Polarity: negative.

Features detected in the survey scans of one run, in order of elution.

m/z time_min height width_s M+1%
824.130 3.75 1.3e1 2 -
766.154 3.75 7.1e0 5 -
784.160 3.75 2.5e1 7 -
776.205 3.75 1.8e1 2 -
1139.247 3.75 1.4e1 3 -
386.114 3.75 1.2e1 3 -
456.091 3.75 5.7e0 8 -
178.977 3.76 9.1e0 4 -
473.130 3.77 9.1e0 3 -
494.100 3.79 7.1e0 5 -
389.120 3.81 3.7e1 5 -
310.092 3.81 2.0e1 3 -
509.972 3.82 3.0e1 4 -
646.943 3.83 1.7e1 4 -
193.053 3.83 1.6e1 5 -
455.084 3.83 1.6e1 3 -
115.923 3.83 1.2e1 4 -
878.052 3.83 8.8e0 4 -
556.074 3.83 7.1e0 3 -
453.097 3.84 3.9e1 3 -
862.109 3.84 3.2e1 4 -
237.078 3.84 3.1e1 4 -
807.210 3.84 2.9e1 3 -
1208.289 3.84 2.5e1 3 -
401.103 3.84 2.5e1 2 -
371.086 3.84 1.7e1 4 -
117.924 3.84 5.1e0 4 -
486.040 3.85 3.4e1 3 -
191.032 3.86 3.9e1 3 -
502.069 3.86 3.4e1 4 -
439.038 3.86 2.9e1 6 -
784.145 3.86 2.2e1 3 -
484.031 3.86 3.1e1 6 -
469.072 3.86 1.1e1 4 -
332.004 3.91 1.2e1 3 -
103.919 3.91 8.1e0 6 -
183.017 3.92 1.5e1 5 -
532.991 3.92 2.4e1 2 -
450.024 3.92 1.3e1 3 -
102.949 3.92 1.2e1 5 -
513.066 3.92 8.7e0 3 -
495.055 3.93 3.8e1 4 -
862.158 3.93 3.0e1 5 -
791.049 3.93 1.2e1 2 -
953.097 3.94 2.4e1 3 -
526.062 3.94 1.7e1 5 -
565.051 3.94 1.0e1 9 -
628.254 3.95 1.1e1 5 -
740.210 3.96 1.2e1 3 -
102.945 3.96 1.0e1 3 -
906.080 3.97 1.2e1 3 -
248.068 3.98 3.3e1 3 -
856.135 3.98 3.0e1 3 -
775.169 3.98 1.3e1 3 -
191.031 3.99 2.5e1 4 -
1255.331 3.99 2.0e1 5 -
857.127 3.99 1.6e1 4 -
113.028 4.01 1.0e1 3 -
161.044 4.02 3.7e1 2 -
492.099 4.02 2.5e1 4 -
487.104 4.02 1.6e1 3 -
748.244 4.03 1.4e1 4 -
390.122 4.03 2.0e1 3 -
813.332 4.03 1.4e1 5 -
101.025 4.03 1.2e1 3 -
502.143 4.03 8.4e0 4 -
474.154 4.03 6.1e0 3 -
992.370 4.04 2.3e1 4 -
113.025 4.04 8.1e0 2 -
683.229 4.04 6.3e0 4 -
460.138 4.05 3.0e1 4 -
514.024 4.05 1.0e1 6 -
880.349 4.06 1.5e1 5 -
748.236 4.06 1.4e1 4 -
102.948 4.07 1.8e1 13 -
205.048 4.08 1.3e1 6 -
173.871 4.08 7.1e0 9 -
103.921 4.09 8.1e0 9 -
178.978 4.09 8.1e0 5 -
134.992 4.10 9.5e0 3 -
104.926 4.10 4.1e0 5 -
358.022 4.11 9.1e0 6 -
117.930 4.11 6.1e0 5 -
112.990 4.11 3.0e0 4 -
741.228 4.12 2.2e1 4 -
684.257 4.12 1.3e1 3 -
115.920 4.13 6.8e0 3 -
493.221 4.13 4.1e0 5 -
162.977 4.14 7.1e0 5 -
873.212 4.14 4.1e0 5 -
676.125 4.15 1.6e1 3 -
1395.241 4.15 1.5e1 4 -
134.874 4.15 9.3e0 4 -
675.109 4.16 2.1e1 4 -
223.058 4.16 1.7e1 3 -
674.630 4.16 1.5e1 3 -
975.339 4.16 8.2e0 5 -
229.017 4.16 7.1e0 5 -
1359.364 4.17 3.7e1 3 70
462.131 4.17 2.2e1 5 -
100.957 4.17 3.0e0 4 -
568.125 4.18 1.1e1 4 -
133.011 4.19 1.0e1 5 -
163.040 4.19 9.1e0 4 -
115.005 4.19 7.1e0 3 -
351.157 4.20 2.5e1 4 -
183.013 4.20 1.3e1 5 -
713.227 4.20 4.1e0 4 -
147.886 4.20 4.1e0 5 -
769.206 4.21 3.5e1 3 -
566.123 4.21 1.2e1 6 -
225.050 4.21 5.1e0 4 -
438.177 4.22 2.8e1 3 -
902.259 4.22 4.1e0 3 -
431.193 4.23 1.5e1 4 -
477.066 4.23 1.2e1 4 -
115.919 4.23 1.0e1 6 -
747.258 4.24 1.8e1 5 -
134.988 4.24 1.2e1 4 -
777.254 4.25 2.2e1 6 -
447.059 4.25 1.5e1 4 -
855.275 4.25 5.1e0 5 -
405.162 4.27 2.0e1 4 -
146.941 4.28 1.4e1 7 -
161.045 4.29 3.8e1 4 -
422.035 4.29 2.2e1 2 -
113.025 4.29 1.6e1 3 -
611.139 4.29 1.0e1 4 -
807.269 4.30 6.2e0 7 -
530.100 4.30 1.0e1 5 -
117.926 4.30 7.1e0 5 -
657.163 4.31 2.5e1 3 -
565.067 4.31 6.1e0 3 -
118.992 4.31 6.1e0 7 -
267.083 4.33 3.6e1 3 -
623.151 4.33 2.1e1 4 -
183.013 4.33 1.5e1 5 -
162.986 4.33 1.2e1 4 -
103.920 4.35 1.2e1 8 -
943.353 4.35 3.8e1 4 49
901.241 4.35 1.9e1 3 -
852.139 4.37 3.2e1 4 -
431.096 4.37 2.5e1 3 -
173.872 4.37 8.1e0 5 -
740.226 4.38 3.8e1 4 -
741.208 4.38 1.4e1 3 -
530.107 4.39 3.3e1 3 -
431.192 4.39 3.0e1 7 -
449.142 4.39 1.1e1 4 -
825.256 4.40 2.7e1 5 -
893.282 4.40 8.1e0 7 -
748.166 4.41 1.4e1 4 -
112.984 4.41 7.1e0 7 -
190.930 4.42 6.5e0 4 -
767.160 4.43 1.4e1 4 -
100.934 4.43 8.1e0 9 -
729.236 4.43 7.1e0 4 -
174.871 4.43 6.1e0 5 -
162.891 4.43 4.1e0 5 -
183.016 4.44 1.8e1 8 -
1272.486 4.44 3.0e0 4 -
419.135 4.45 2.6e1 3 -
777.251 4.45 2.1e1 5 -
799.264 4.45 6.1e0 5 -
102.950 4.46 1.8e1 15 -
117.930 4.46 6.8e0 4 -
828.305 4.46 2.6e1 3 -
112.987 4.46 9.1e0 4 -
617.259 4.47 3.7e1 4 -
815.312 4.47 2.0e1 3 -
633.267 4.47 1.8e1 6 -
915.250 4.48 5.1e0 4 -
973.322 4.50 8.2e0 3 -
550.981 4.51 1.8e1 4 -
960.155 4.51 1.2e1 4 -
511.054 4.52 3.3e1 5 -
332.005 4.52 2.6e1 5 -
223.095 4.52 2.4e1 3 -
283.999 4.52 2.3e1 3 -
777.263 4.52 2.0e1 3 -
977.095 4.52 1.8e1 3 -
615.215 4.52 6.1e0 4 -
692.903 4.53 8.5e0 4 -
824.298 4.56 3.6e1 2 -
146.938 4.56 9.1e0 4 -
173.865 4.56 6.4e0 3 -
532.106 4.57 2.3e1 3 -
421.156 4.57 2.3e1 2 -
183.014 4.57 1.2e1 3 -
547.196 4.57 4.1e0 4 -
754.236 4.58 3.9e1 4 -
736.202 4.58 3.0e0 4 -
711.125 4.59 9.1e0 4 -
432.097 4.60 1.1e1 3 -
694.128 4.60 1.1e1 4 -
673.095 4.60 8.2e0 4 -
112.986 4.60 6.9e0 10 -
693.104 4.61 2.4e1 4 -
861.307 4.61 1.0e1 5 -
764.037 4.61 8.1e0 5 -
791.005 4.61 5.1e0 5 -
613.141 4.62 2.4e1 6 -
765.081 4.62 6.0e0 4 -
992.341 4.63 1.1e1 5 -
615.118 4.63 8.1e0 4 -
707.111 4.63 1.1e1 5 -
633.277 4.65 1.2e1 4 -
575.289 4.65 8.1e0 3 -
909.326 4.65 8.1e0 4 -
153.094 4.65 3.3e0 3 -
806.269 4.66 4.1e0 4 -
525.239 4.66 3.0e0 4 -
134.988 4.67 9.6e0 5 -
825.261 4.67 6.5e0 4 -
118.998 4.68 8.1e0 5 -
915.274 4.68 4.1e0 5 -
720.014 4.68 8.1e0 5 -
114.936 4.68 4.1e0 6 -
178.977 4.71 1.1e1 5 -
115.919 4.72 1.3e1 6 -
161.050 4.72 1.2e1 4 -
482.057 4.72 6.1e0 4 -
480.062 4.73 2.0e1 3 -
117.929 4.74 1.0e1 7 -
454.024 4.74 3.2e1 4 -
102.949 4.74 2.0e1 16 -
555.219 4.74 2.0e1 4 -
581.174 4.74 4.1e0 3 -
805.264 4.75 6.1e0 5 -
397.149 4.76 3.5e1 3 -
235.097 4.76 3.5e1 5 -
718.256 4.76 2.4e1 6 -
115.924 4.77 1.2e1 6 -
534.161 4.79 2.9e1 5 -
632.082 4.79 2.5e1 4 -
475.149 4.79 9.1e0 5 -
262.854 4.79 5.1e0 5 -
505.128 4.79 2.2e1 5 -
585.199 4.79 2.1e1 4 -
605.064 4.79 8.2e0 4 -
678.996 4.79 8.1e0 6 -
622.056 4.79 5.1e0 4 -
843.259 4.79 4.1e0 3 -
225.112 4.80 2.5e1 4 -
193.048 4.80 2.4e1 4 -
371.111 4.80 2.2e1 4 -
563.056 4.80 1.7e1 4 -
907.327 4.80 1.2e1 4 -
103.919 4.80 9.1e0 4 -
387.163 4.81 3.2e1 4 -
1375.345 4.82 1.7e1 6 -
134.988 4.82 1.4e1 4 -
179.058 4.82 1.1e1 3 -
112.982 4.82 5.1e0 3 -
389.114 4.84 3.9e1 4 -
162.983 4.84 1.3e1 4 -
183.013 4.85 1.5e1 5 -
795.279 4.85 1.0e1 5 -
768.045 4.89 3.8e1 4 -
833.008 4.89 3.1e1 3 -
505.136 4.89 2.5e1 3 -
742.060 4.89 2.5e1 4 -
1042.195 4.89 2.3e1 4 78
785.969 4.89 1.6e1 3 -
740.074 4.90 3.8e1 3 -
1094.119 4.90 2.6e1 4 -
437.181 4.90 2.3e1 4 -
831.984 4.90 1.9e1 6 -
697.148 4.90 1.5e1 5 -
767.061 4.90 1.4e1 3 -
619.053 4.90 1.0e1 3 -
1076.138 4.90 3.5e1 5 -
749.057 4.90 3.4e1 5 -
719.106 4.90 3.1e1 6 -
456.999 4.90 2.8e1 4 -
151.040 4.90 2.7e1 5 -
1806.198 4.90 2.1e1 3 -
1093.284 4.90 1.6e1 4 -
766.053 4.90 1.4e1 4 -
115.920 4.90 1.4e1 7 -
761.053 4.90 7.1e0 3 -
1096.132 4.91 2.0e1 5 -
862.007 4.91 6.1e0 5 -
402.121 4.92 2.6e1 6 -
1127.073 4.92 2.5e1 3 -
778.064 4.92 1.8e1 5 -
1129.066 4.92 1.4e1 4 -
152.046 4.93 2.1e1 4 -
487.971 4.93 1.3e1 4 -
579.134 4.93 1.2e1 8 -
769.041 4.94 2.2e1 4 -
379.027 4.94 1.9e1 3 -
833.975 4.94 1.3e1 5 -
265.077 4.94 1.0e1 5 -
555.914 4.95 1.7e1 4 -
754.237 4.95 9.9e0 3 -
819.248 4.96 9.1e0 3 -
761.041 4.96 9.1e0 4 -
403.122 4.96 7.3e0 6 -
422.982 4.97 2.6e1 3 -
718.076 4.98 3.6e1 5 -
554.914 4.98 1.3e1 4 -
457.969 4.98 1.0e1 5 -
632.066 4.98 7.1e0 4 -
944.358 4.98 6.1e0 5 -
748.058 4.99 2.7e1 4 -
705.126 4.99 2.2e1 4 -
785.976 4.99 2.2e1 3 -
437.983 4.99 2.0e1 4 -
1124.053 4.99 1.7e1 8 -
549.124 4.99 1.4e1 3 -
700.134 4.99 1.3e1 5 -
191.068 4.99 8.0e0 4 -
143.952 5.00 3.6e1 6 -
307.168 5.00 3.2e1 5 -
349.003 5.00 2.7e1 4 -
716.023 5.00 2.6e1 5 -
446.123 5.00 1.9e1 6 -
807.281 5.00 1.4e1 3 -
824.307 5.00 1.1e1 3 -
135.011 5.00 9.1e0 3 -
100.933 5.00 9.1e0 6 -
779.276 5.00 7.1e0 6 -
117.931 5.01 8.1e0 9 -
221.907 5.01 8.8e0 4 -
494.082 5.03 8.3e0 5 -
809.327 5.04 6.1e0 5 -
846.242 5.04 6.1e0 4 -
672.266 5.05 9.6e0 3 -
716.240 5.06 1.1e1 5 -
577.130 5.06 8.1e0 5 -
389.128 5.07 2.5e1 4 -
754.237 5.08 1.9e1 4 -
183.014 5.08 1.6e1 2 -
146.941 5.08 1.3e1 4 -
797.312 5.09 1.0e1 9 -
163.036 5.10 1.8e1 4 -
562.073 5.10 4.1e0 5 -
417.155 5.12 2.4e1 4 -
103.926 5.12 1.1e1 5 -
206.975 5.12 1.0e1 5 -
118.989 5.12 7.9e0 5 -
427.201 5.14 1.6e1 4 -
145.928 5.15 1.0e1 7 -
617.265 5.15 9.1e0 3 -
103.919 5.16 1.2e1 12 -
134.988 5.16 1.1e1 4 -
115.007 5.16 1.1e1 5 -
190.867 5.17 4.1e0 3 -
503.152 5.18 7.1e0 4 -
438.977 5.18 4.1e0 5 -
101.025 5.18 9.1e0 4 -
445.107 5.18 7.1e0 8 -
578.148 5.19 8.1e0 5 -
180.893 5.19 4.1e0 5 -
533.169 5.20 3.0e1 3 -
162.983 5.20 9.1e0 4 -
134.990 5.21 1.1e1 4 -
708.103 5.21 7.1e0 5 -
135.904 5.23 4.1e0 4 -
819.264 5.23 9.1e0 3 -
121.031 5.25 2.7e1 4 -
775.252 5.25 2.2e1 9 -
121.028 5.26 2.0e1 4 -
554.066 5.26 1.2e1 4 -
805.258 5.26 5.1e0 4 -
535.303 5.27 2.0e1 5 -
183.014 5.27 1.7e1 3 -
520.009 5.27 9.1e0 5 -
764.267 5.27 8.1e0 5 -
414.092 5.28 2.9e1 5 -
481.076 5.28 2.6e1 4 -
753.205 5.28 1.9e1 5 -
925.210 5.28 1.6e1 4 -
103.922 5.28 1.1e1 4 -
117.926 5.28 7.0e0 5 -
530.091 5.29 1.6e1 3 -
1030.356 5.29 3.0e0 3 -
807.305 5.29 1.7e1 5 -
577.008 5.30 3.2e1 6 34
103.919 5.30 1.3e1 4 -
119.047 5.30 7.1e0 6 -
745.296 5.32 3.6e1 4 -
760.261 5.32 1.6e1 4 -
634.046 5.32 1.1e1 4 -
535.134 5.32 9.1e0 5 -
419.141 5.33 3.7e1 4 -
123.905 5.34 6.1e0 4 -
134.869 5.34 5.1e0 4 -
439.159 5.34 3.1e1 5 -
823.311 5.34 2.1e1 3 -
134.986 5.34 1.3e1 7 -
183.016 5.34 1.3e1 5 -
793.312 5.35 1.0e1 7 -
808.316 5.35 5.4e0 5 -
760.243 5.36 1.3e1 3 -
468.146 5.36 1.1e1 2 -
825.323 5.36 5.1e0 5 -
869.316 5.37 1.4e1 4 -
731.038 5.37 1.2e1 9 -
